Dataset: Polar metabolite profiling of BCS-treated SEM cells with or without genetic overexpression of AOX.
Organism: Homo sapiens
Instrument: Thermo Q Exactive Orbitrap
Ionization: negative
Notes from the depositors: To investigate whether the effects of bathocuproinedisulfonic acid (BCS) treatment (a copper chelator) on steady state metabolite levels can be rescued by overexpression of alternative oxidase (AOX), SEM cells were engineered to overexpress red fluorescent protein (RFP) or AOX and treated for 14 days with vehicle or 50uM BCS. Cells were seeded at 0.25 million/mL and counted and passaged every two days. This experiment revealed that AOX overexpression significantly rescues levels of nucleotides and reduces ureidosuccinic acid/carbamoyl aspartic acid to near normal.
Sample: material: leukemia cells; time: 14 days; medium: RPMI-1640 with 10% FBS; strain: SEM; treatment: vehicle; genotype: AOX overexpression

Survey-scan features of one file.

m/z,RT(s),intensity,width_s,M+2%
377.034,490,1.5e5,15,-
173.082,490,1.4e5,14,-
105.008,490,1.3e5,12,-
290.056,490,7.7e4,11,-
169.051,490,5.5e4,6,-
336.062,491,1.1e6,8,-
339.075,491,5.0e5,6,-
197.808,491,4.8e5,17,-
195.811,491,3.3e5,15,-
329.073,491,2.5e5,6,-
353.036,491,1.9e5,14,-
350.042,491,1.4e5,8,-
418.995,491,1.3e5,3,-
353.089,491,1.0e5,9,-
246.019,491,9.1e4,6,-
338.077,491,8.7e4,7,-
160.842,491,8.5e4,8,-
561.989,491,6.4e4,6,-
366.056,491,6.4e4,12,-
321.064,491,6.3e4,19,-
533.005,491,6.1e4,4,-
293.069,491,6.0e4,9,-
117.019,493,1.3e6,44,-
87.009,493,1.2e6,4,-
213.981,493,6.7e5,62,-
71.014,493,4.8e5,12,-
341.018,493,3.4e5,7,-
163.034,493,1.5e5,8,-
364.059,493,7.8e4,16,-
103.031,493,7.5e4,9,-
308.067,494,1.0e6,7,-
263.058,494,4.2e5,7,-
380.986,494,3.7e5,11,-
281.057,494,3.5e5,6,-
279.021,494,8.8e4,7,-
75.009,494,1.2e6,9,-
137.034,494,7.5e5,9,-
357.067,494,3.6e5,7,-
299.062,494,3.0e5,6,-
167.045,494,2.3e5,9,-
162.969,494,2.1e5,6,-
313.023,494,1.8e5,6,-
161.026,494,1.5e5,7,-
112.012,494,1.4e5,45,-
318.986,494,1.2e5,7,-
181.072,494,9.2e4,7,-
431.057,494,8.9e4,6,-
189.040,494,8.8e4,8,-
437.071,494,8.5e4,9,-
192.988,494,7.5e4,7,-
351.056,494,7.3e4,9,-
382.965,494,6.4e4,6,-
589.074,494,6.1e4,4,-
369.067,495,8.5e4,9,-
435.055,495,7.6e4,9,-
316.991,496,1.1e6,12,-
353.053,496,8.8e5,10,-
177.040,496,6.7e5,10,-
174.012,496,4.7e5,32,-
567.049,496,2.2e5,6,-
352.056,496,2.1e5,7,-
350.054,496,2.0e5,9,-
383.064,496,1.9e5,14,-
185.969,496,1.6e5,10,-
271.067,496,1.5e5,4,-
342.980,496,1.5e5,13,-
239.003,496,1.4e5,9,-
349.058,496,1.4e5,6,-
351.073,496,1.2e5,7,-
403.556,496,1.1e5,9,-
217.048,496,1.1e5,9,-
315.057,496,9.9e4,7,-
311.068,496,9.9e4,7,-
664.986,496,9.0e4,9,-
809.124,496,8.4e4,6,-
247.026,496,7.7e4,7,-
660.979,496,7.6e4,4,-
325.095,496,7.6e4,9,-
389.067,496,7.5e4,6,-
326.073,496,7.2e4,7,-
638.997,496,7.2e4,6,-
643.005,496,7.1e4,9,-
405.086,496,6.4e4,3,-
338.973,496,5.6e4,10,-
319.994,497,1.1e5,9,-
589.032,497,8.9e4,7,-
144.002,497,4.3e5,22,-
808.123,497,2.6e5,10,-
152.996,497,1.7e5,18,-
241.012,497,1.7e5,28,-
229.958,497,1.5e5,7,-
317.994,497,1.3e5,9,-
138.014,497,1.2e5,12,-
247.046,497,1.2e5,16,-
183.007,497,1.0e5,9,-
354.056,497,1.0e5,9,-
417.061,497,6.7e4,7,-
512.041,497,6.6e4,7,-
230.067,497,6.3e4,9,-
303.002,497,6.0e4,4,-
309.046,498,8.7e5,12,-
281.051,498,6.1e5,7,-
305.032,498,5.8e4,9,-
228.009,499,7.5e5,22,-
145.006,499,5.7e5,9,-
364.991,499,4.4e5,4,-
289.037,499,4.1e5,6,-
334.058,499,3.6e5,13,-
362.054,499,3.4e5,8,-
352.069,499,2.6e5,12,-
323.043,499,2.5e5,7,-
246.020,499,2.1e5,4,-
135.037,499,1.6e5,6,-
176.028,499,1.4e5,7,-
333.062,499,1.2e5,9,-
157.050,499,1.1e5,7,-
343.052,499,1.1e5,10,-
305.051,499,9.3e4,6,-
273.073,499,8.0e4,10,-
329.153,499,6.8e4,7,-
291.008,499,6.5e4,7,-
458.068,499,6.1e4,9,-
244.023,500,3.8e5,15,-
246.057,500,2.7e5,12,-
316.036,500,1.2e5,6,-
318.064,500,1.2e5,11,-
166.015,500,9.9e4,56,-
356.998,500,8.3e4,12,-
513.024,500,8.0e4,13,-
248.054,500,7.8e4,15,-
381.080,500,7.1e4,7,-
331.048,500,6.9e4,15,-
291.083,500,6.9e4,6,-
249.025,501,1.1e6,15,-
351.038,501,2.7e5,14,-
333.028,501,7.1e4,7,-
144.006,502,1.2e6,10,-
88.040,502,1.2e6,16,-
212.002,502,5.7e5,19,-
92.928,502,3.4e5,10,-
124.988,502,3.3e5,21,-
179.056,502,3.1e5,10,-
317.032,502,2.5e5,12,-
403.061,502,2.4e5,14,-
214.012,502,1.8e5,9,-
198.983,502,1.7e5,10,-
100.040,502,1.6e5,17,-
288.041,502,1.3e5,7,-
277.056,502,1.3e5,16,-
305.015,502,1.3e5,9,-
178.975,502,1.2e5,9,-
317.015,502,1.2e5,14,-
299.022,502,1.0e5,6,-
294.993,502,1.0e5,24,-
229.012,502,9.3e4,4,-
243.009,502,8.9e4,12,-
438.968,502,6.8e4,6,-
411.048,502,6.3e4,15,-
293.051,502,6.2e4,4,-
285.955,502,6.1e4,6,-
616.088,502,5.5e4,7,-
105.019,503,1.3e6,24,-
345.027,503,1.0e6,7,-
182.988,503,8.6e5,9,-
191.039,503,6.1e5,14,-
196.986,503,5.9e5,9,-
209.989,503,3.2e5,29,-
158.993,503,2.8e5,12,-
384.050,503,2.8e5,10,-
94.925,503,2.8e5,10,-
222.992,503,2.7e5,3,-
389.052,503,2.6e5,11,-
336.057,503,2.3e5,6,-
245.007,503,2.1e5,3,-
227.015,503,2.1e5,18,-
344.043,503,1.8e5,4,-
361.022,503,1.3e5,11,-
250.029,503,1.3e5,10,-
346.059,503,1.2e5,10,-
283.958,503,1.2e5,4,-
375.998,503,1.1e5,11,-
219.051,503,1.1e5,12,-
132.868,503,1.0e5,27,-
275.041,503,1.0e5,14,-
216.032,503,9.7e4,7,-
134.865,503,8.7e4,7,-
315.017,503,8.4e4,4,-
72.017,503,7.3e4,9,-
358.015,503,6.9e4,9,-
344.030,504,2.7e5,7,-
382.063,504,2.6e5,17,-
374.054,504,2.2e5,12,-
357.032,504,8.8e4,9,-
390.048,505,9.3e5,10,-
379.033,505,7.8e5,11,-
160.025,505,7.7e5,12,-
390.036,505,7.4e5,10,-
371.047,505,3.8e5,6,-
193.024,505,2.3e5,12,-
378.036,505,2.2e5,9,-
114.019,505,2.1e5,27,-
100.012,505,1.7e5,23,-
366.068,505,1.7e5,8,-
137.024,505,1.4e5,53,-
172.025,505,1.2e5,21,-
405.028,505,1.2e5,8,-
405.048,505,9.9e4,15,-
320.063,505,9.7e4,5,-
382.034,505,8.0e4,14,-
100.004,505,7.6e4,8,-
247.004,505,6.7e4,4,-
423.005,505,6.3e4,14,-
404.065,505,6.0e4,6,-
365.009,505,5.8e4,9,-
440.964,505,5.6e4,6,-
319.031,506,3.8e5,10,-
144.965,506,3.5e5,7,-
247.994,506,2.1e5,8,-
404.044,506,1.0e5,15,-
343.028,506,1.0e5,5,-
342.045,506,9.1e4,5,-
358.039,506,6.3e4,8,-
281.028,506,6.2e4,9,-
381.031,508,3.8e5,34,-
385.051,508,1.0e5,8,-
383.065,508,8.4e4,6,-
84.009,508,7.7e4,18,-
230.986,508,7.0e4,6,-
425.003,508,6.5e4,8,-
339.045,508,6.3e4,9,-
350.054,508,5.9e4,8,-
350.041,508,5.8e4,5,-
377.053,508,5.6e4,6,-
409.043,509,1.2e6,12,-
408.060,509,5.7e5,15,-
406.043,509,3.4e5,15,-
408.046,509,2.9e5,15,-
129.056,509,2.6e5,38,-
397.043,509,1.6e5,12,-
407.063,509,1.3e5,19,-
215.032,509,1.2e5,11,-
380.051,509,1.2e5,8,-
578.949,509,1.0e5,12,-
394.044,509,6.5e4,11,-
259.046,509,6.4e4,6,-
118.023,509,5.7e4,11,-
396.045,509,5.7e4,5,-
249.991,509,5.6e4,6,-
427.053,510,1.6e5,15,-
423.059,510,8.5e4,9,-
257.981,511,5.6e5,3,13
364.991,511,4.8e5,3,9
380.064,511,2.6e5,3,-
424.054,511,1.2e5,9,-
134.046,511,1.1e5,14,-
178.992,511,1.0e5,35,-
112.999,511,9.7e4,17,-
307.989,511,9.2e4,3,-
110.991,511,9.0e4,24,-
135.971,511,8.8e4,27,-
148.994,511,8.7e4,21,-
426.937,511,7.9e4,3,-
407.027,511,6.1e4,15,-
308.981,511,6.0e4,5,-
584.977,511,5.6e4,3,-
562.953,512,6.0e4,11,-
112.988,512,1.0e6,20,-
154.014,512,5.1e5,24,-
304.067,512,2.8e5,12,-
226.018,512,1.5e5,43,-
261.149,512,1.3e5,30,-
305.051,512,1.1e5,11,-
177.092,512,1.0e5,27,-
297.883,512,9.6e4,12,-
419.988,512,9.3e4,13,-
390.982,512,8.3e4,14,-
372.971,512,7.9e4,16,-
114.056,512,7.3e4,30,-
244.046,512,7.3e4,11,-
290.088,512,6.0e4,8,-
389.017,512,5.7e4,9,-
111.020,512,5.5e4,8,-
231.051,513,8.6e4,10,-
399.042,513,7.0e4,27,-
101.061,514,3.2e5,30,-
201.113,514,1.4e5,30,-
136.004,514,1.3e5,21,-
166.040,514,9.9e4,27,-
295.885,514,9.8e4,14,-
348.057,514,9.8e4,21,-
123.902,514,7.8e4,14,-
122.033,514,7.2e4,23,-
425.073,514,6.4e4,3,-
164.035,514,5.5e4,9,-
323.062,515,1.7e5,18,-
546.957,515,8.0e4,11,-
166.054,515,3.3e5,29,-
87.045,515,3.1e5,33,-
141.980,515,1.4e5,17,-
423.039,515,8.8e4,32,-
141.092,515,7.9e4,27,-
173.118,515,7.8e4,24,-
172.958,515,7.4e4,24,-
153.019,515,6.3e4,11,-
291.993,515,5.6e4,12,-
165.019,517,4.0e5,35,-
213.186,517,1.3e5,29,-
201.052,517,1.2e5,11,-
561.970,517,1.1e5,9,-
108.004,517,1.1e5,27,-
200.020,517,9.6e4,26,-
327.057,517,8.3e4,11,-
249.170,517,7.5e4,30,-
93.019,517,7.0e4,27,-
153.092,517,6.4e4,12,-
168.984,517,5.9e4,6,-
143.108,518,9.8e5,36,-
121.029,518,9.2e5,36,-
129.092,518,3.0e5,33,-
239.060,518,2.7e5,33,-
223.028,518,2.7e5,30,-
143.071,518,2.3e5,32,-
321.046,518,1.7e5,35,-
74.991,518,1.7e5,29,-
249.149,518,1.7e5,30,-
185.155,518,1.6e5,29,-
264.160,518,1.3e5,33,-
163.061,518,1.1e5,27,-
125.024,518,1.1e5,26,-
182.964,518,1.1e5,27,-
90.971,518,6.6e4,15,-
155.108,518,6.3e4,12,-
142.051,518,6.0e4,17,-
250.144,518,5.5e4,27,-
86.033,518,5.5e4,6,-
269.212,518,5.4e4,33,-
395.064,520,2.9e5,14,-
127.999,520,1.8e5,39,-
123.009,520,1.4e5,30,-
131.071,520,1.0e5,32,-
219.015,520,9.6e4,26,-
215.056,520,9.2e4,18,-
166.999,520,8.9e4,14,-
200.174,520,7.8e4,26,-
191.011,520,6.6e4,11,-
163.113,520,5.7e4,27,-
413.076,521,1.2e5,12,-
397.081,521,5.9e4,15,-
118.051,521,8.9e5,11,-
123.061,521,4.8e5,11,-
337.058,521,2.9e5,13,-
563.949,521,2.6e5,15,-
309.063,521,1.9e5,13,-
151.004,521,1.8e5,15,-
143.035,521,1.4e5,33,-
254.015,521,1.2e5,22,-
197.977,521,1.2e5,15,-
221.030,521,1.1e5,17,-
146.025,521,1.0e5,26,-
155.071,521,8.6e4,29,-
127.076,521,8.3e4,30,-
155.035,521,7.4e4,23,-
281.015,521,6.5e4,21,-
348.076,521,5.4e4,11,-
369.085,522,7.1e5,9,-
76.970,523,3.5e5,32,-
308.099,523,2.5e5,15,-
106.996,523,2.1e5,32,-
145.050,523,2.0e5,86,-
368.089,523,2.0e5,9,-
211.001,523,1.5e5,9,-
98.025,523,1.4e5,27,-
371.020,523,1.3e5,17,-
387.078,523,1.2e5,10,-
197.996,523,1.2e5,20,-
358.071,523,1.2e5,12,-
183.103,523,1.2e5,29,-
353.071,523,8.5e4,9,-
394.067,523,8.4e4,11,-
233.067,523,8.3e4,15,-
220.147,523,6.6e4,22,-
197.055,523,5.8e4,8,-
338.078,524,1.2e6,9,-
357.068,524,9.1e5,12,-
155.000,524,3.5e5,35,-
196.054,524,2.4e5,11,-
110.025,524,1.9e5,33,-
269.014,524,1.7e5,10,-
235.170,524,1.5e5,31,-
375.078,524,1.3e5,12,-
187.022,524,1.1e5,10,-
361.039,524,9.9e4,14,-
370.088,524,9.7e4,9,-
317.049,524,9.3e4,12,-
151.994,524,9.2e4,30,-
379.050,524,8.8e4,9,-
311.062,524,8.8e4,9,-
152.035,524,8.2e4,26,-
277.974,524,8.1e4,9,-
336.062,524,8.1e4,13,-
